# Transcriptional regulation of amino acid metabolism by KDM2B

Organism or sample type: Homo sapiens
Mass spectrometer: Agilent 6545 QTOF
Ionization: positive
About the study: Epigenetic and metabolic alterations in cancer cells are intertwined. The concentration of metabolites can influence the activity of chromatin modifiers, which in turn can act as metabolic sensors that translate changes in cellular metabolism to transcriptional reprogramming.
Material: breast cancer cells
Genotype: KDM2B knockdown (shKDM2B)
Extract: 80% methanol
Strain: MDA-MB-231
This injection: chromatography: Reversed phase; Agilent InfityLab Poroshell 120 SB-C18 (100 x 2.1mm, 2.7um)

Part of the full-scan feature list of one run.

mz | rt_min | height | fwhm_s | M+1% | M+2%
136.9892 | 0.27 | 4.7e5 | 26 | - | -
178.9632 | 0.47 | 2.5e5 | 7 | - | -
122.9739 | 0.79 | 4.1e5 | 6 | - | -
148.9762 | 0.83 | 2.1e5 | 23 | - | -
123.0552 | 0.88 | 4.1e5 | 8 | - | -
145.0494 | 0.91 | 2.0e5 | 10 | - | -
111.0233 | 0.95 | 3.1e5 | 4 | - | -
302.1392 | 0.95 | 2.3e5 | 5 | - | -
125.0388 | 0.96 | 4.4e5 | 4 | - | -
246.0895 | 0.96 | 2.4e5 | 3 | - | -
291.6394 | 0.97 | 1.5e6 | 7 | - | -
343.1435 | 0.97 | 5.4e5 | 5 | 28 | -
245.0813 | 0.97 | 3.0e5 | 4 | - | -
102.6171 | 0.98 | 1.1e6 | 8 | - | -
200.7658 | 0.98 | 1.0e6 | 7 | 24 | -
183.1412 | 0.98 | 8.7e5 | 8 | 20 | -
287.1743 | 0.98 | 5.7e5 | 3 | - | -
271.1971 | 1.00 | 8.1e5 | 5 | 14 | 12
230.1173 | 1.00 | 7.5e5 | 4 | - | -
176.0913 | 1.00 | 2.5e5 | 7 | - | -
401.1548 | 1.00 | 1.5e5 | 4 | - | -
325.6265 | 1.01 | 7.3e5 | 5 | 38 | -
94.1039 | 1.01 | 5.6e5 | 8 | - | -
328.1194 | 1.01 | 5.6e5 | 3 | 31 | 28
344.0965 | 1.01 | 4.5e5 | 4 | 27 | -
205.4373 | 1.01 | 2.4e5 | 6 | - | -
254.0835 | 1.01 | 2.1e5 | 4 | - | -
385.1773 | 1.01 | 1.8e5 | 4 | - | -
172.9785 | 1.02 | 1.1e6 | 5 | - | -
214.9881 | 1.02 | 6.5e5 | 5 | - | -
286.9577 | 1.02 | 5.5e5 | 3 | 29 | 55
330.9302 | 1.02 | 5.3e5 | 4 | - | -
144.9476 | 1.02 | 5.0e5 | 5 | - | -
176.9740 | 1.02 | 4.9e5 | 6 | - | -
344.9457 | 1.02 | 4.8e5 | 3 | 39 | -
136.6018 | 1.02 | 4.4e5 | 6 | - | -
348.9402 | 1.02 | 4.2e5 | 3 | - | -
360.9229 | 1.02 | 4.0e5 | 4 | - | -
292.1411 | 1.02 | 4.0e5 | 7 | - | -
346.9076 | 1.02 | 4.0e5 | 4 | - | -
85.5907 | 1.02 | 3.8e5 | 8 | - | -
442.8775 | 1.02 | 3.7e5 | 3 | 41 | -
198.9392 | 1.02 | 3.6e5 | 3 | - | -
362.9557 | 1.02 | 3.5e5 | 3 | 27 | -
300.9735 | 1.02 | 3.3e5 | 3 | - | -
264.9535 | 1.02 | 2.8e5 | 5 | - | -
328.8972 | 1.02 | 2.7e5 | 3 | - | -
426.9004 | 1.02 | 2.5e5 | 4 | - | -
277.9565 | 1.02 | 2.5e5 | 5 | - | -
416.9148 | 1.02 | 2.1e5 | 3 | - | -
458.8547 | 1.02 | 2.1e5 | 3 | - | -
215.9886 | 1.02 | 1.8e5 | 3 | - | -
272.6260 | 1.02 | 1.7e5 | 6 | - | -
158.1647 | 1.02 | 1.6e5 | 4 | - | -
169.9599 | 1.02 | 1.5e5 | 3 | - | -
339.0864 | 1.02 | 1.5e5 | 3 | - | -
376.9723 | 1.02 | 1.5e5 | 3 | - | -
125.9862 | 1.03 | 1.6e6 | 5 | - | -
181.0016 | 1.03 | 1.5e6 | 5 | - | -
88.9906 | 1.03 | 1.4e6 | 5 | - | -
143.9965 | 1.03 | 1.2e6 | 5 | - | -
110.0087 | 1.03 | 1.2e6 | 5 | - | -
161.0291 | 1.03 | 1.1e6 | 3 | - | -
140.9521 | 1.03 | 1.0e6 | 5 | - | -
114.9876 | 1.03 | 9.2e5 | 4 | - | -
219.9840 | 1.03 | 8.5e5 | 4 | - | -
158.0121 | 1.03 | 8.1e5 | 5 | - | -
146.0295 | 1.03 | 7.3e5 | 5 | - | -
262.9917 | 1.03 | 6.8e5 | 3 | - | -
174.9753 | 1.03 | 6.8e5 | 4 | - | -
200.9725 | 1.03 | 6.3e5 | 4 | - | -
195.0173 | 1.03 | 5.4e5 | 5 | - | -
160.0452 | 1.03 | 5.2e5 | 3 | - | -
236.9583 | 1.03 | 3.3e5 | 4 | - | -
109.0347 | 1.03 | 3.0e5 | 4 | - | -
263.9407 | 1.03 | 2.8e5 | 5 | - | -
93.0218 | 1.03 | 2.6e5 | 3 | - | -
201.9734 | 1.03 | 2.1e5 | 3 | - | -
311.1410 | 1.03 | 2.1e5 | 3 | - | -
258.9272 | 1.03 | 1.9e5 | 3 | - | -
183.9757 | 1.03 | 1.7e5 | 3 | - | -
556.8562 | 1.03 | 1.7e5 | 3 | - | -
112.0064 | 1.03 | 1.7e5 | 3 | - | -
252.1629 | 1.03 | 1.6e5 | 4 | - | -
264.1674 | 1.03 | 1.5e5 | 8 | - | -
132.0768 | 1.04 | 8.6e5 | 4 | - | -
282.1266 | 1.04 | 6.2e5 | 3 | - | -
171.9911 | 1.04 | 3.5e5 | 5 | - | -
219.1894 | 1.04 | 1.6e5 | 5 | - | -
402.9011 | 1.05 | 1.4e6 | 3 | - | -
266.9266 | 1.05 | 1.1e6 | 3 | - | -
268.9595 | 1.05 | 1.0e6 | 3 | - | -
282.9756 | 1.05 | 9.2e5 | 3 | - | -
284.9374 | 1.05 | 7.0e5 | 3 | - | -
387.9254 | 1.05 | 5.9e5 | 3 | - | -
298.9532 | 1.05 | 3.5e5 | 3 | - | -
516.8802 | 1.05 | 3.3e5 | 4 | - | -
156.9775 | 1.05 | 3.0e5 | 3 | - | -
298.1043 | 1.05 | 2.2e5 | 3 | - | -
206.9538 | 1.06 | 1.4e6 | 3 | - | -
470.8886 | 1.06 | 1.3e6 | 3 | - | -
454.9113 | 1.06 | 1.3e6 | 3 | - | -
170.9571 | 1.06 | 1.3e6 | 5 | - | -
386.9238 | 1.06 | 1.2e6 | 3 | - | -
205.9567 | 1.06 | 1.2e6 | 3 | - | -
538.8768 | 1.06 | 1.2e6 | 3 | - | -
522.8978 | 1.06 | 1.1e6 | 3 | 32 | -
606.8636 | 1.06 | 9.5e5 | 3 | - | -
674.8511 | 1.06 | 8.5e5 | 3 | - | -
184.9731 | 1.06 | 7.0e5 | 3 | - | -
810.8241 | 1.06 | 5.5e5 | 3 | - | -
456.9096 | 1.06 | 3.9e5 | 3 | - | -
418.8787 | 1.06 | 3.7e5 | 3 | - | -
330.1993 | 1.06 | 2.1e5 | 3 | - | -
884.8291 | 1.08 | 1.4e6 | 3 | - | -
563.8795 | 1.08 | 1.3e6 | 3 | - | -
733.8476 | 1.08 | 1.3e6 | 3 | - | -
665.8599 | 1.08 | 1.2e6 | 3 | - | -
555.8910 | 1.08 | 1.1e6 | 3 | - | -
590.8848 | 1.08 | 1.1e6 | 3 | - | -
654.8617 | 1.08 | 6.5e5 | 3 | - | -
225.2045 | 1.08 | 6.4e5 | 5 | - | -
624.3796 | 1.08 | 6.2e5 | 3 | - | -
304.8950 | 1.08 | 4.4e5 | 3 | - | -
858.8252 | 1.08 | 4.0e5 | 2 | - | -
372.8822 | 1.08 | 3.2e5 | 3 | - | -
786.8216 | 1.09 | 1.3e6 | 2 | - | -
703.3636 | 1.09 | 9.1e5 | 2 | - | -
406.9481 | 1.09 | 8.5e5 | 3 | - | -
191.0763 | 1.09 | 7.9e5 | 5 | - | -
521.8979 | 1.09 | 7.2e5 | 3 | - | -
952.8180 | 1.09 | 6.8e5 | 3 | - | -
327.0507 | 1.09 | 5.3e5 | 3 | - | -
474.9364 | 1.09 | 5.2e5 | 3 | - | -
441.2965 | 1.09 | 4.6e5 | 5 | - | -
259.0636 | 1.09 | 4.4e5 | 3 | - | -
193.1307 | 1.10 | 1.5e6 | 5 | - | -
263.1454 | 1.10 | 9.5e5 | 5 | - | -
293.1507 | 1.10 | 3.2e5 | 4 | - | -
186.9115 | 1.11 | 1.4e6 | 2 | - | -
84.0813 | 1.11 | 1.3e6 | 6 | - | -
111.0894 | 1.11 | 4.2e5 | 5 | - | -
236.0708 | 1.11 | 2.8e5 | 5 | - | -
124.9374 | 1.12 | 1.1e6 | 3 | - | -
234.8934 | 1.12 | 1.0e6 | 2 | - | -
246.8669 | 1.12 | 6.2e5 | 2 | - | -
144.9523 | 1.12 | 5.6e5 | 3 | - | -
182.9018 | 1.12 | 5.5e5 | 3 | - | -
656.6214 | 1.13 | 3.4e5 | 2 | - | -
550.6065 | 1.18 | 1.6e6 | 4 | - | -
154.8802 | 1.18 | 1.6e6 | 4 | - | -
466.7484 | 1.18 | 1.5e6 | 3 | - | -
614.6016 | 1.18 | 1.5e6 | 3 | - | -
618.5963 | 1.18 | 1.3e6 | 3 | - | -
512.6813 | 1.18 | 1.1e6 | 4 | - | -
504.6277 | 1.18 | 1.1e6 | 4 | - | -
414.7350 | 1.18 | 1.0e6 | 4 | - | -
604.5705 | 1.18 | 1.0e6 | 3 | - | -
676.5519 | 1.18 | 1.0e6 | 3 | - | -
674.5573 | 1.18 | 9.8e5 | 3 | - | -
630.5939 | 1.18 | 9.6e5 | 3 | - | -
530.6519 | 1.18 | 9.5e5 | 3 | - | -
474.6907 | 1.18 | 9.0e5 | 3 | - | -
734.5116 | 1.18 | 7.9e5 | 3 | - | -
532.6487 | 1.18 | 7.7e5 | 3 | - | -
792.4679 | 1.18 | 7.3e5 | 3 | - | -
582.6647 | 1.18 | 7.2e5 | 3 | - | -
666.5249 | 1.18 | 7.1e5 | 3 | - | -
790.4711 | 1.18 | 6.9e5 | 3 | - | -
692.5508 | 1.18 | 6.6e5 | 3 | - | -
590.6070 | 1.18 | 6.4e5 | 3 | - | -
736.5098 | 1.18 | 6.3e5 | 2 | - | -
612.6056 | 1.18 | 6.2e5 | 3 | - | -
288.7680 | 1.18 | 6.1e5 | 4 | - | -
588.6096 | 1.18 | 6.0e5 | 3 | - | -
416.7310 | 1.18 | 5.7e5 | 3 | - | -
730.5169 | 1.18 | 5.3e5 | 3 | - | -
358.7732 | 1.18 | 5.1e5 | 3 | - | -
580.6692 | 1.18 | 5.0e5 | 3 | - | -
592.6040 | 1.18 | 4.5e5 | 3 | - | -
648.5695 | 1.18 | 4.5e5 | 3 | - | -
646.5712 | 1.18 | 3.8e5 | 3 | - | -
111.0893 | 1.18 | 3.7e5 | 3 | - | -
806.4473 | 1.18 | 3.6e5 | 3 | - | -
706.5248 | 1.18 | 3.4e5 | 4 | - | -
650.5614 | 1.18 | 2.8e5 | 3 | - | -
708.5208 | 1.18 | 2.7e5 | 3 | - | -
910.3817 | 1.18 | 2.4e5 | 2 | - | -
984.3328 | 1.18 | 2.1e5 | 3 | - | -
238.8618 | 1.19 | 1.5e6 | 5 | - | -
348.8334 | 1.19 | 1.5e6 | 3 | - | -
606.5686 | 1.19 | 1.4e6 | 3 | - | -
193.1306 | 1.19 | 1.4e6 | 3 | - | -
572.6378 | 1.19 | 1.4e6 | 4 | - | -
406.7922 | 1.19 | 1.3e6 | 2 | - | -
234.8932 | 1.19 | 1.3e6 | 3 | - | -
156.8773 | 1.19 | 1.2e6 | 3 | - | -
472.6936 | 1.19 | 1.2e6 | 4 | - | -
574.6347 | 1.19 | 1.2e6 | 3 | - | -
524.7080 | 1.19 | 1.2e6 | 3 | - | -
486.6563 | 1.19 | 1.1e6 | 4 | - | -
356.7758 | 1.19 | 1.1e6 | 4 | - | -
354.7786 | 1.19 | 1.1e6 | 4 | - | -
245.2329 | 1.19 | 1.0e6 | 3 | - | -
632.5953 | 1.19 | 1.0e6 | 3 | - | -
186.9113 | 1.19 | 1.0e6 | 5 | - | -
298.8177 | 1.19 | 9.8e5 | 4 | - | -
554.6454 | 1.19 | 9.2e5 | 3 | - | -
464.7511 | 1.19 | 9.0e5 | 3 | - | -
308.2176 | 1.19 | 8.5e5 | 3 | - | -
522.7104 | 1.19 | 8.5e5 | 2 | - | -
732.5145 | 1.19 | 8.2e5 | 3 | - | -
316.9854 | 1.19 | 8.2e5 | 3 | - | -
690.5538 | 1.19 | 8.2e5 | 3 | - | -
494.6449 | 1.19 | 7.9e5 | 3 | - | -
552.6055 | 1.19 | 7.9e5 | 3 | - | -
106.9507 | 1.19 | 7.7e5 | 3 | - | -
470.6968 | 1.19 | 7.7e5 | 3 | - | -
244.8700 | 1.19 | 7.6e5 | 3 | - | -
672.5585 | 1.19 | 7.5e5 | 3 | - | -
526.7031 | 1.19 | 7.5e5 | 3 | - | -
412.7376 | 1.19 | 7.5e5 | 3 | - | -
664.5257 | 1.19 | 6.9e5 | 3 | - | -
114.8927 | 1.19 | 6.7e5 | 3 | - | -
302.8284 | 1.19 | 6.5e5 | 2 | - | -
794.4648 | 1.19 | 6.2e5 | 3 | - | -
622.5435 | 1.19 | 5.7e5 | 3 | - | -
642.6239 | 1.19 | 5.6e5 | 3 | - | -
788.4761 | 1.19 | 5.5e5 | 3 | - | -
640.6254 | 1.19 | 5.4e5 | 3 | - | -
240.8594 | 1.19 | 5.3e5 | 3 | - | -
544.6166 | 1.19 | 5.3e5 | 3 | - | -
688.5551 | 1.19 | 4.9e5 | 4 | - | -
528.6555 | 1.19 | 4.4e5 | 3 | - | -
307.6527 | 1.19 | 4.3e5 | 5 | - | -
343.9540 | 1.19 | 4.1e5 | 3 | - | -
668.5198 | 1.19 | 4.1e5 | 3 | - | -
115.0369 | 1.19 | 4.0e5 | 3 | - | -
441.2964 | 1.19 | 3.9e5 | 3 | - | -
404.6859 | 1.19 | 3.5e5 | 3 | - | -
519.8265 | 1.19 | 3.3e5 | 3 | - | -
293.1508 | 1.19 | 3.2e5 | 2 | - | -
670.5645 | 1.19 | 3.0e5 | 3 | - | -
864.4247 | 1.19 | 2.8e5 | 3 | - | -
704.5275 | 1.19 | 2.7e5 | 3 | - | -
225.2045 | 1.19 | 2.5e5 | 2 | - | -
854.4661 | 1.19 | 2.5e5 | 3 | - | -
848.4319 | 1.19 | 2.4e5 | 3 | - | -
722.4852 | 1.19 | 2.4e5 | 3 | - | -
462.6437 | 1.19 | 2.2e5 | 3 | - | -
546.6121 | 1.20 | 1.5e6 | 3 | - | -
448.6677 | 1.20 | 1.5e6 | 4 | - | -
308.9543 | 1.20 | 1.3e6 | 3 | - | -
608.5660 | 1.20 | 1.3e6 | 3 | - | -
225.0339 | 1.20 | 1.3e6 | 3 | - | -
271.0392 | 1.20 | 1.3e6 | 3 | - | -
250.9955 | 1.20 | 1.2e6 | 3 | - | -
364.9156 | 1.20 | 1.2e6 | 3 | - | -
366.9128 | 1.20 | 1.2e6 | 3 | - | -
782.4393 | 1.20 | 1.2e6 | 4 | - | -
338.0497 | 1.20 | 1.2e6 | 3 | - | -
197.1006 | 1.20 | 1.0e6 | 3 | - | -
506.6253 | 1.20 | 9.9e5 | 5 | - | -
780.4452 | 1.20 | 9.4e5 | 3 | - | -
784.4361 | 1.20 | 9.3e5 | 3 | - | -
389.8783 | 1.20 | 8.8e5 | 3 | - | -
328.9972 | 1.20 | 8.8e5 | 3 | - | -
150.0135 | 1.20 | 8.1e5 | 3 | - | -
424.8705 | 1.20 | 8.0e5 | 3 | - | -
422.8736 | 1.20 | 7.9e5 | 3 | - | -
562.5861 | 1.20 | 6.8e5 | 3 | - | -
381.9269 | 1.20 | 6.7e5 | 4 | - | -
401.9131 | 1.20 | 6.7e5 | 3 | - | -
178.0585 | 1.20 | 6.5e5 | 3 | - | -
124.0368 | 1.20 | 6.4e5 | 3 | - | -
210.1572 | 1.20 | 6.3e5 | 3 | - | -
403.9089 | 1.20 | 6.2e5 | 3 | - | -
155.0425 | 1.20 | 5.8e5 | 4 | - | -
564.5852 | 1.20 | 5.8e5 | 4 | - | -
844.4386 | 1.20 | 5.1e5 | 3 | - | -
778.4478 | 1.20 | 4.7e5 | 3 | - | -
505.7962 | 1.20 | 4.7e5 | 3 | - | -
540.7886 | 1.20 | 4.5e5 | 2 | - | -
798.4140 | 1.20 | 4.4e5 | 3 | - | -
182.9016 | 1.20 | 3.8e5 | 4 | - | -
796.4167 | 1.20 | 3.5e5 | 3 | - | -
161.1280 | 1.20 | 3.3e5 | 3 | - | -
570.6382 | 1.20 | 3.2e5 | 5 | - | -
340.0472 | 1.20 | 2.9e5 | 3 | - | -
602.5729 | 1.20 | 2.8e5 | 3 | - | -
177.0245 | 1.20 | 2.3e5 | 5 | - | -
329.9230 | 1.21 | 1.5e6 | 3 | - | -
492.8442 | 1.21 | 1.2e6 | 3 | - | -
251.9790 | 1.21 | 1.2e6 | 5 | - | -
331.9201 | 1.21 | 1.2e6 | 3 | - | -
436.8831 | 1.21 | 1.1e6 | 3 | - | -
387.8817 | 1.21 | 1.0e6 | 3 | - | -
447.8374 | 1.21 | 9.1e5 | 3 | - | -
349.1208 | 1.21 | 8.1e5 | 3 | - | -
552.8001 | 1.21 | 7.6e5 | 2 | - | -
434.8868 | 1.21 | 6.9e5 | 2 | - | -
246.1808 | 1.21 | 6.7e5 | 3 | - | -
445.8394 | 1.21 | 6.7e5 | 3 | - | -
350.2278 | 1.21 | 6.4e5 | 3 | - | -
426.9149 | 1.21 | 6.1e5 | 2 | - | -
339.9016 | 1.21 | 5.6e5 | 3 | - | -
451.8783 | 1.21 | 5.5e5 | 3 | - | -
402.8024 | 1.21 | 5.3e5 | 3 | - | -
337.9046 | 1.21 | 5.3e5 | 3 | - | -
509.8372 | 1.21 | 5.3e5 | 3 | - | -
428.9127 | 1.21 | 4.9e5 | 3 | - | -
276.9842 | 1.21 | 4.5e5 | 7 | - | -
520.8648 | 1.21 | 3.6e5 | 3 | - | -
392.9019 | 1.21 | 3.4e5 | 3 | - | -
394.8986 | 1.21 | 3.3e5 | 3 | - | -
223.9847 | 1.21 | 3.3e5 | 3 | - | -
399.9054 | 1.21 | 3.2e5 | 5 | - | -
336.9404 | 1.21 | 3.2e5 | 5 | - | -
238.0445 | 1.21 | 2.4e5 | 5 | - | -
160.9198 | 1.21 | 2.0e5 | 8 | - | -
326.0133 | 1.22 | 1.6e6 | 5 | - | -
283.9873 | 1.22 | 1.5e6 | 3 | - | -
391.9234 | 1.22 | 1.4e6 | 4 | - | -
296.0655 | 1.22 | 1.3e6 | 4 | - | -
368.9575 | 1.22 | 1.3e6 | 4 | - | -
440.9249 | 1.22 | 1.2e6 | 5 | 35 | -
134.0444 | 1.22 | 1.0e6 | 3 | - | -
399.1435 | 1.22 | 9.9e5 | 3 | - | -
498.8844 | 1.22 | 8.3e5 | 5 | - | -
511.8817 | 1.22 | 8.1e5 | 3 | - | -
430.9571 | 1.22 | 7.6e5 | 3 | - | -
556.8415 | 1.22 | 7.0e5 | 5 | - | -
341.9464 | 1.22 | 6.9e5 | 3 | - | -
383.9716 | 1.22 | 6.0e5 | 3 | - | -
371.1028 | 1.22 | 5.4e5 | 3 | - | -
347.9950 | 1.22 | 5.1e5 | 3 | - | -
344.8435 | 1.22 | 5.1e5 | 8 | - | -
334.9433 | 1.22 | 5.0e5 | 5 | - | -
393.9197 | 1.22 | 4.8e5 | 3 | - | -
322.1105 | 1.22 | 4.8e5 | 3 | - | -
370.9535 | 1.22 | 4.4e5 | 3 | - | -
281.9433 | 1.22 | 4.0e5 | 3 | - | -
360.0742 | 1.22 | 3.7e5 | 3 | - | -
429.0608 | 1.22 | 2.7e5 | 3 | - | -
375.0893 | 1.22 | 2.6e5 | 3 | - | -
488.9154 | 1.22 | 2.5e5 | 3 | - | -
524.9821 | 1.22 | 2.1e5 | 3 | - | -
443.9276 | 1.22 | 2.0e5 | 3 | - | -
304.0315 | 1.23 | 1.4e6 | 5 | - | -
87.0444 | 1.23 | 1.3e6 | 4 | - | -
86.0605 | 1.23 | 1.3e6 | 4 | - | -
453.9232 | 1.23 | 1.3e6 | 5 | - | -
408.9753 | 1.23 | 8.9e5 | 3 | - | -
108.0115 | 1.23 | 6.7e5 | 5 | - | -
386.9934 | 1.23 | 5.1e5 | 3 | - | -
327.9559 | 1.23 | 5.0e5 | 4 | - | -
499.0324 | 1.23 | 4.5e5 | 3 | - | -
139.0858 | 1.23 | 4.5e5 | 6 | - | -
94.0654 | 1.23 | 4.1e5 | 3 | - | -
305.9746 | 1.23 | 4.0e5 | 3 | - | -
445.9719 | 1.23 | 4.0e5 | 3 | - | -
361.0588 | 1.23 | 3.9e5 | 3 | - | -
569.8403 | 1.23 | 3.9e5 | 5 | - | -
514.0275 | 1.23 | 3.7e5 | 4 | - | -
216.0626 | 1.23 | 3.2e5 | 3 | - | -
423.9900 | 1.23 | 2.8e5 | 3 | - | -
503.9288 | 1.23 | 2.2e5 | 4 | - | -
360.8825 | 1.24 | 1.5e6 | 4 | - | -
372.0863 | 1.24 | 1.5e6 | 5 | - | -
442.9696 | 1.24 | 1.5e6 | 4 | - | -
420.9870 | 1.24 | 1.5e6 | 3 | - | -
301.0289 | 1.24 | 1.4e6 | 4 | - | -
97.0287 | 1.24 | 1.1e6 | 4 | - | -
350.1050 | 1.24 | 1.0e6 | 4 | - | -
100.9886 | 1.24 | 9.9e5 | 3 | - | -
387.9779 | 1.24 | 9.9e5 | 3 | - | -
502.8235 | 1.24 | 9.2e5 | 3 | - | -
480.8417 | 1.24 | 8.9e5 | 3 | - | -
116.9948 | 1.24 | 8.7e5 | 3 | - | -
112.9998 | 1.24 | 8.6e5 | 5 | - | -
551.9010 | 1.24 | 8.0e5 | 4 | - | -
500.9279 | 1.24 | 7.9e5 | 4 | - | -
316.1109 | 1.24 | 7.5e5 | 2 | - | -
573.8812 | 1.24 | 7.5e5 | 3 | - | -
404.8465 | 1.24 | 7.2e5 | 5 | - | -
186.0160 | 1.24 | 6.4e5 | 5 | - | -
166.0528 | 1.24 | 6.2e5 | 5 | - | -
540.9463 | 1.24 | 5.5e5 | 3 | - | -
279.0474 | 1.24 | 5.2e5 | 3 | - | -
562.9281 | 1.24 | 4.5e5 | 3 | - | -
462.8052 | 1.24 | 4.3e5 | 6 | - | -
349.9383 | 1.24 | 4.1e5 | 5 | - | -
622.7828 | 1.24 | 4.1e5 | 3 | - | -
400.0500 | 1.24 | 4.0e5 | 4 | - | -
600.7994 | 1.24 | 3.9e5 | 3 | - | -
620.8862 | 1.24 | 3.8e5 | 3 | - | -
529.9187 | 1.24 | 3.8e5 | 3 | - | -
693.8420 | 1.24 | 3.2e5 | 3 | - | -
244.8954 | 1.24 | 2.9e5 | 5 | - | -
183.0859 | 1.24 | 2.9e5 | 4 | - | -
